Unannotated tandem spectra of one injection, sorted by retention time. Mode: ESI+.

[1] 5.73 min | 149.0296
very strong (>50%)	74.006; 75.010
strong (20-50%)	46.996; 65.042
medium (5-20%)	47.994; 62.994; 68.025; 89.022; 93.034; 102.002; 121.038
weak (<5%)	42.032; 44.980; 45.983

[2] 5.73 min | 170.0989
very strong (>50%)	124.090
strong (20-50%)	83.062; 96.071
medium (5-20%)	56.051; 68.051; 81.046; 97.080; 109.080
weak (<5%)	67.041; 95.060; 125.075

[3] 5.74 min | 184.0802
very strong (>50%)	83.063; 86.099; 124.090; 125.002
strong (20-50%)	71.075; 98.986
medium (5-20%)	45.035; 56.050; 60.084; 81.048; 96.074; 97.078; 109.078
weak (<5%)	68.052

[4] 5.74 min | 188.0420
very strong (>50%)	58.068; 72.083; 84.046; 97.016; 100.077
strong (20-50%)	42.041; 58.998; 60.047; 68.050; 70.063; 71.075; 86.094; 98.984; 125.005

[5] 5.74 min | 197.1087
very strong (>50%)	95.063; 110.074
medium (5-20%)	68.052; 83.062; 93.044
weak (<5%)	41.040; 42.033

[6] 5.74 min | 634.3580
very strong (>50%)	634.356
weak (<5%)	70.068; 155.092; 164.033; 212.144; 256.146; 381.191; 398.233; 452.248; 469.280; 487.284; 530.297; 617.336; 632.386

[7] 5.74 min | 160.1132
very strong (>50%)	100.078
strong (20-50%)	55.056; 83.053; 101.063
medium (5-20%)	56.051; 59.051; 60.059; 62.984; 70.070; 72.082; 73.070; 82.067; 86.006; 114.096

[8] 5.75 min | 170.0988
very strong (>50%)	83.063; 124.092
strong (20-50%)	96.071
medium (5-20%)	56.051; 68.051; 81.046; 97.078; 109.078
weak (<5%)	67.041; 95.063; 107.061; 125.075

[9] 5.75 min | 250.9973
very strong (>50%)	128.956; 223.979
strong (20-50%)	196.979
medium (5-20%)	44.031; 56.052; 59.049; 62.981; 70.069; 72.074; 85.042; 98.062; 108.059; 113.071; 144.049

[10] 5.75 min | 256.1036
very strong (>50%)	86.100; 166.066
strong (20-50%)	60.084; 104.109; 123.062; 125.003
medium (5-20%)	45.033; 50.899; 72.960; 97.032; 98.987; 124.067; 184.071; 210.092

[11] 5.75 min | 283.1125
very strong (>50%)	141.989; 144.051; 155.050; 238.086
strong (20-50%)	66.033; 81.045; 123.087; 152.034; 166.066; 212.073; 230.171; 248.102; 249.054; 266.081

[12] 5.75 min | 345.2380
very strong (>50%)	70.067; 104.994; 141.987; 239.009; 328.209; 345.236
strong (20-50%)	86.101; 110.074; 112.092; 116.075; 128.957; 141.108; 158.103; 327.093

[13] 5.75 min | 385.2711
very strong (>50%)	385.276
strong (20-50%)	70.064; 175.120; 203.061; 229.166
medium (5-20%)	114.108; 157.117; 211.153; 213.128; 220.985; 254.168; 272.186; 326.221; 365.133

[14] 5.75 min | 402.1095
very strong (>50%)	402.115
strong (20-50%)	164.035; 201.029; 267.054
medium (5-20%)	120.007; 129.056; 229.168; 255.162; 284.089; 327.080; 330.091; 345.090; 366.001; 385.268

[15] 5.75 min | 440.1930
very strong (>50%)	440.196
strong (20-50%)	396.163
weak (<5%)	110.074; 119.993; 164.028; 213.116; 251.792; 252.102; 274.931; 366.154; 378.159; 383.182; 410.133; 422.191

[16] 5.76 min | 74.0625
very strong (>50%)	56.049; 57.038
strong (20-50%)	40.906; 41.009; 41.913; 42.037; 43.017; 44.056; 45.035; 46.070; 54.150; 58.032; 59.037; 61.808

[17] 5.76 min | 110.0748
very strong (>50%)	56.050; 83.061; 93.048
strong (20-50%)	41.054; 43.053; 43.938; 44.967; 45.990; 54.038; 55.003; 66.039; 81.046; 82.065; 110.076

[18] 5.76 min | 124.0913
very strong (>50%)	42.034
strong (20-50%)	56.051
medium (5-20%)	82.054; 83.063
weak (<5%)	41.912; 54.036; 55.054; 58.067; 69.045; 70.065; 80.047; 81.050; 95.064; 96.070

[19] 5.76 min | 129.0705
very strong (>50%)	83.063
strong (20-50%)	56.050
medium (5-20%)	66.036

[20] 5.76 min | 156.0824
very strong (>50%)	83.061; 110.073
strong (20-50%)	81.046; 93.048; 96.056
medium (5-20%)	56.051; 68.051; 69.034; 70.067; 82.054; 87.045; 95.063; 138.094
weak (<5%)	66.035

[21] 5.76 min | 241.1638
very strong (>50%)	241.164
strong (20-50%)	58.066; 84.082; 86.097; 98.977; 104.109; 166.068
medium (5-20%)	70.069; 113.071; 128.110; 137.003; 168.106; 184.077; 196.108

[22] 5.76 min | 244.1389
very strong (>50%)	70.067
medium (5-20%)	84.045; 130.054; 147.081

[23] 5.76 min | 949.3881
very strong (>50%)	949.387
weak (<5%)	203.059; 365.117

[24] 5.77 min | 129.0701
very strong (>50%)	83.064
medium (5-20%)	56.052; 66.037

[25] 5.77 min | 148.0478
very strong (>50%)	74.008
strong (20-50%)	46.996
medium (5-20%)	88.024; 102.004
weak (<5%)	44.982; 83.064; 85.050; 120.015

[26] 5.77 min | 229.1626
very strong (>50%)	70.067; 142.088
medium (5-20%)	58.065; 60.083; 96.084; 114.058; 124.075
weak (<5%)	68.053; 86.062; 98.062; 116.076; 170.084

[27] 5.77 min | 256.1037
very strong (>50%)	104.109; 125.002; 166.072
strong (20-50%)	70.071; 86.103; 124.065; 229.159; 256.105
medium (5-20%)	58.069; 60.080; 89.064; 106.027; 113.992; 123.058

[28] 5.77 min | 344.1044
very strong (>50%)	326.095; 344.107
strong (20-50%)	269.067
medium (5-20%)	197.046; 225.080; 241.071
weak (<5%)	70.068; 86.100; 98.987; 116.074; 217.973; 280.091; 298.091; 327.090

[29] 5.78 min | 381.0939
very strong (>50%)	128.956; 232.988; 344.101
strong (20-50%)	164.037; 171.073; 191.048; 227.056; 231.031; 283.114; 326.097
medium (5-20%)	70.064; 83.006; 96.988; 110.076

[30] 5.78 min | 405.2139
very strong (>50%)	187.146
medium (5-20%)	86.097; 101.075; 128.954; 134.050; 143.118; 173.060; 191.071; 215.148
weak (<5%)	74.060; 87.057; 171.115; 183.988; 304.154

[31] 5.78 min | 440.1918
very strong (>50%)	440.193
strong (20-50%)	396.166
medium (5-20%)	187.152; 410.116
weak (<5%)	43.909; 164.030; 211.006; 237.137; 296.076; 321.041; 339.138; 378.140; 383.172; 422.185

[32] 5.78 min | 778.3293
very strong (>50%)	778.335
weak (<5%)	208.024; 235.112; 349.661; 378.154; 396.154; 399.451; 409.851; 440.196; 576.540; 586.265; 614.020; 616.094; 775.925

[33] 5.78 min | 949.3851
very strong (>50%)	949.383
weak (<5%)	778.323; 946.458

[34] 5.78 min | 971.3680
very strong (>50%)	971.372
strong (20-50%)	949.378
weak (<5%)	911.154; 912.410; 940.958; 941.363

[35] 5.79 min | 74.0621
very strong (>50%)	56.049; 59.040
strong (20-50%)	41.030; 42.037; 43.020; 44.057; 45.008; 46.070; 48.067; 51.909; 53.000; 54.905; 57.036; 58.031

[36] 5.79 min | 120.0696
very strong (>50%)	56.051
strong (20-50%)	74.062
medium (5-20%)	57.035; 58.066
weak (<5%)	46.030; 59.074; 102.093

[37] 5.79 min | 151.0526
very strong (>50%)	84.044
strong (20-50%)	56.049; 76.003
medium (5-20%)	41.038; 41.963; 45.035; 48.991; 62.008; 69.038; 77.005; 85.004; 90.860; 95.014; 103.010

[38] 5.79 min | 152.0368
very strong (>50%)	107.074
strong (20-50%)	106.072
medium (5-20%)	46.018; 49.982; 51.018; 56.050; 59.040; 63.005; 66.051; 74.927; 77.039; 79.057; 82.040; 134.065

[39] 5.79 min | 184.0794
very strong (>50%)	86.099; 125.005
strong (20-50%)	98.989
medium (5-20%)	45.036; 56.050; 58.065; 60.085; 71.076; 80.979; 83.000; 97.084; 101.014; 111.003; 184.079

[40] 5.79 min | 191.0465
very strong (>50%)	84.046
strong (20-50%)	62.062; 62.984
medium (5-20%)	41.040; 71.987; 86.103; 102.058; 125.005; 128.075; 132.084; 148.113; 173.035; 191.049
weak (<5%)	44.049

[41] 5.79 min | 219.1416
very strong (>50%)	84.083
medium (5-20%)	129.108; 130.092
weak (<5%)	56.049; 67.056; 85.065

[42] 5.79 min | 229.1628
very strong (>50%)	70.067; 142.091; 229.162
medium (5-20%)	58.065; 60.082; 96.085; 114.057; 124.078
weak (<5%)	98.063; 116.073; 126.096

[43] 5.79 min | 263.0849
very strong (>50%)	70.067; 142.090; 229.166
strong (20-50%)	60.081; 86.095; 204.014
medium (5-20%)	58.069; 59.076; 88.016; 96.084; 104.999; 114.060; 143.039; 217.171

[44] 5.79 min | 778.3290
very strong (>50%)	778.320
medium (5-20%)	442.151; 527.167; 610.189; 717.191; 718.207
weak (<5%)	191.043; 207.014; 315.167; 359.096; 439.816; 458.761; 502.384; 528.145

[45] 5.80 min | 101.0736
very strong (>50%)	56.052
strong (20-50%)	84.050
medium (5-20%)	41.040
weak (<5%)	42.038; 43.036; 44.005; 44.953; 47.945; 48.932; 50.917; 51.982; 53.008; 55.892; 59.061

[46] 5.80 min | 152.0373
very strong (>50%)	56.051; 84.048
weak (<5%)	85.034; 107.077

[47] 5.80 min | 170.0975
very strong (>50%)	83.062; 124.091
strong (20-50%)	96.070
medium (5-20%)	56.050; 68.051; 81.047; 97.077; 109.079
weak (<5%)	41.041; 67.043; 93.047; 95.062; 107.064; 125.076

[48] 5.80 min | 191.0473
very strong (>50%)	124.092
strong (20-50%)	56.052; 62.061; 62.981; 83.064; 84.047; 191.047
medium (5-20%)	44.051; 81.045; 96.069; 97.081; 109.083; 125.077; 173.040

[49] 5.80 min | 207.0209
very strong (>50%)	124.023
strong (20-50%)	65.884; 71.064; 72.063; 81.927; 82.999; 83.999; 88.968; 89.882; 91.915; 98.117; 100.070; 125.029; 148.099

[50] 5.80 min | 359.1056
very strong (>50%)	191.047
weak (<5%)	173.037

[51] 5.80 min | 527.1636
very strong (>50%)	191.047; 359.106
medium (5-20%)	381.087; 527.164

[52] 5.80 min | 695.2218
very strong (>50%)	527.167
medium (5-20%)	191.045; 359.106; 549.150; 695.216
weak (<5%)	381.090

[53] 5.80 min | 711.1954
very strong (>50%)	527.167; 543.136
strong (20-50%)	359.109
medium (5-20%)	207.014; 375.073; 381.093; 549.146; 565.125; 695.209; 711.197
weak (<5%)	191.043; 397.056; 528.174; 559.131

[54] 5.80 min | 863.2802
very strong (>50%)	527.164; 863.280
strong (20-50%)	695.220; 717.202
weak (<5%)	359.106; 528.161; 543.136; 549.146; 696.232

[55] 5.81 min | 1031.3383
very strong (>50%)	1031.347
medium (5-20%)	527.157; 695.224; 863.276; 885.262
weak (<5%)	191.049; 359.101; 549.166; 717.198; 864.312

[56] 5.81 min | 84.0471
very strong (>50%)	56.050
strong (20-50%)	41.040; 84.044
medium (5-20%)	42.035; 44.015
weak (<5%)	43.007; 55.020; 57.035; 66.038

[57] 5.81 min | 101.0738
very strong (>50%)	56.051
strong (20-50%)	41.039; 84.047

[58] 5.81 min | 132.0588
very strong (>50%)	41.040; 44.050; 68.052; 84.047; 86.060
strong (20-50%)	43.031
medium (5-20%)	56.049; 58.065; 66.037; 69.048; 90.053
weak (<5%)	42.041; 45.033; 57.059

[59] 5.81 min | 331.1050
very strong (>50%)	84.047
medium (5-20%)	56.051; 185.032
weak (<5%)	124.011

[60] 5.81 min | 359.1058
very strong (>50%)	191.048
weak (<5%)	173.036

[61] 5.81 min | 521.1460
very strong (>50%)	191.046; 353.088; 375.069; 521.143
medium (5-20%)	173.031; 207.022; 357.061; 503.140
weak (<5%)	289.002; 335.084; 352.004; 358.049; 393.084

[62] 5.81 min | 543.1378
very strong (>50%)	207.020; 375.075
strong (20-50%)	191.044; 359.100
medium (5-20%)	147.085; 353.094; 397.061; 521.143; 543.145
weak (<5%)	223.000; 527.150

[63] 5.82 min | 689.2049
very strong (>50%)	521.140; 543.126; 689.211
medium (5-20%)	207.024; 375.078; 525.123
weak (<5%)	191.046; 353.094; 359.116; 505.169; 527.176

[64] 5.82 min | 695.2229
very strong (>50%)	527.163
medium (5-20%)	359.106; 549.142; 695.219
weak (<5%)	191.044; 381.089

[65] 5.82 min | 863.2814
very strong (>50%)	527.163; 863.275
strong (20-50%)	695.223
medium (5-20%)	359.106; 717.205
weak (<5%)	549.149

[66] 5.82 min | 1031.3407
very strong (>50%)	1031.345
medium (5-20%)	527.160; 695.219; 863.283; 885.252
weak (<5%)	191.048; 359.114; 381.089; 549.146; 696.239; 717.201; 739.197; 864.237; 1028.175

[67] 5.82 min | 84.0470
very strong (>50%)	56.051
strong (20-50%)	41.041; 84.046
medium (5-20%)	42.036; 44.014; 55.021
weak (<5%)	43.058; 54.036; 57.035; 66.035

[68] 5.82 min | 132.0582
very strong (>50%)	44.050; 56.050; 68.051; 84.046; 86.064
strong (20-50%)	41.041
medium (5-20%)	43.030; 45.036; 54.011; 57.052; 58.068; 72.058; 73.891; 90.055

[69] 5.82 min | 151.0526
very strong (>50%)	84.047
medium (5-20%)	56.050

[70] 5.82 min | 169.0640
very strong (>50%)	134.068; 151.053
strong (20-50%)	96.044; 124.039
medium (5-20%)	42.032; 71.087; 79.056; 81.078; 98.053; 106.069; 108.054; 109.067; 123.058; 152.036

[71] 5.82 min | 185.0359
very strong (>50%)	96.014; 124.009
strong (20-50%)	55.981; 56.964; 67.985; 72.082; 102.970; 112.007; 121.994
medium (5-20%)	43.967; 81.964; 84.003; 87.105; 93.996

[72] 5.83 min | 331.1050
very strong (>50%)	185.028
strong (20-50%)	124.011
medium (5-20%)	139.021; 141.034
weak (<5%)	67.983; 167.015; 203.039; 296.071; 313.096; 314.074

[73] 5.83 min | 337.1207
very strong (>50%)	191.044
medium (5-20%)	173.035
weak (<5%)	185.030

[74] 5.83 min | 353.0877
very strong (>50%)	191.046; 207.014; 335.074; 353.083
strong (20-50%)	336.060
medium (5-20%)	173.035; 188.995; 189.987; 209.041; 225.025; 278.060; 282.047; 317.065; 318.052

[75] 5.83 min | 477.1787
very strong (>50%)	331.106
strong (20-50%)	313.096
medium (5-20%)	185.026; 314.072

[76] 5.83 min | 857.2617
very strong (>50%)	711.196; 857.261
strong (20-50%)	689.207
medium (5-20%)	313.099; 314.077; 331.106; 521.143; 527.160; 543.129; 693.172
weak (<5%)	185.028; 673.218; 690.211; 696.216

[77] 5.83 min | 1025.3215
very strong (>50%)	1025.320
strong (20-50%)	879.249
medium (5-20%)	689.196; 711.181; 857.269
weak (<5%)	521.153; 543.132; 673.218; 733.176; 858.265; 863.275; 880.246; 961.965; 1019.307

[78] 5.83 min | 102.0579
very strong (>50%)	56.051
strong (20-50%)	41.042; 43.057; 58.067
medium (5-20%)	40.055; 42.038; 53.990; 57.052; 59.074; 60.046; 61.009; 72.960; 84.046; 85.048

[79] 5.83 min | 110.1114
very strong (>50%)	49.060
medium (5-20%)	42.043; 45.065; 46.038; 73.060; 74.065; 93.084
weak (<5%)	41.036; 44.058; 72.052

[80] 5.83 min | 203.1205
very strong (>50%)	70.067; 98.061
strong (20-50%)	71.050; 144.068
medium (5-20%)	46.030; 49.062; 54.035; 58.030; 60.058; 100.077; 112.080; 115.092; 116.074; 130.104

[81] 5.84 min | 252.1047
very strong (>50%)	70.067; 71.051; 179.088; 196.071; 208.111
strong (20-50%)	84.082; 95.064; 102.059; 120.111; 123.044; 136.062; 138.091; 144.070; 147.848

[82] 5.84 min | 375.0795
very strong (>50%)	207.022
strong (20-50%)	191.047
medium (5-20%)	58.924; 175.125; 279.706
weak (<5%)	70.068; 114.850; 134.063; 140.073; 156.095; 183.137; 186.146; 201.836; 203.072

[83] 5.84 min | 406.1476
very strong (>50%)	406.145
medium (5-20%)	388.137
weak (<5%)	126.058; 167.041; 185.049; 191.041; 203.116; 204.094; 207.022; 208.063; 226.077; 244.090; 260.100; 305.101

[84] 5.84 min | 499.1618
very strong (>50%)	353.089
weak (<5%)	406.150

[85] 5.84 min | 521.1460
very strong (>50%)	353.086; 521.147
strong (20-50%)	375.075
medium (5-20%)	191.052; 207.012; 357.064
weak (<5%)	147.081; 335.072; 337.125; 519.541

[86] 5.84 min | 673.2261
very strong (>50%)	527.154; 673.223
strong (20-50%)	505.173; 509.138
medium (5-20%)	271.197; 337.115; 353.094; 359.106; 375.059; 491.114; 521.144
weak (<5%)	88.120; 103.110; 191.045

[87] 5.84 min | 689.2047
very strong (>50%)	521.147; 543.136; 689.212
medium (5-20%)	353.084; 375.067; 505.166; 525.104; 527.158
weak (<5%)	359.114; 397.042; 507.101; 509.154; 513.142; 673.241

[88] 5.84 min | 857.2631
very strong (>50%)	689.197; 711.189; 857.266
medium (5-20%)	521.147; 543.126; 673.223
weak (<5%)	353.092; 432.216; 525.130; 527.171; 565.098; 689.319; 690.205; 693.187

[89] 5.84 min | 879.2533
very strong (>50%)	543.143; 695.228; 879.255
strong (20-50%)	527.177; 711.201; 733.181; 857.274
medium (5-20%)	689.201
weak (<5%)	359.122; 375.089; 505.166; 521.144; 565.122; 863.276

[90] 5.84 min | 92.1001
very strong (>50%)	42.044; 45.066
strong (20-50%)	41.039; 46.072; 73.060; 74.067
medium (5-20%)	40.030; 44.059; 47.069
weak (<5%)	48.053; 49.062; 60.049; 61.060; 72.063

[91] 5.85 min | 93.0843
very strong (>50%)	49.059
medium (5-20%)	44.999; 46.038
weak (<5%)	41.038; 42.045; 43.047; 93.088

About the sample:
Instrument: ABI Sciex 6600 TripleTOF
Run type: pooled QC
Sample: material: Breast cancer cells; sample source: MCF-7 cell; chromatography: Reversed phase; ACQUITY UPLC BEH Amide (100 x 2.1mm,1.7um)
Data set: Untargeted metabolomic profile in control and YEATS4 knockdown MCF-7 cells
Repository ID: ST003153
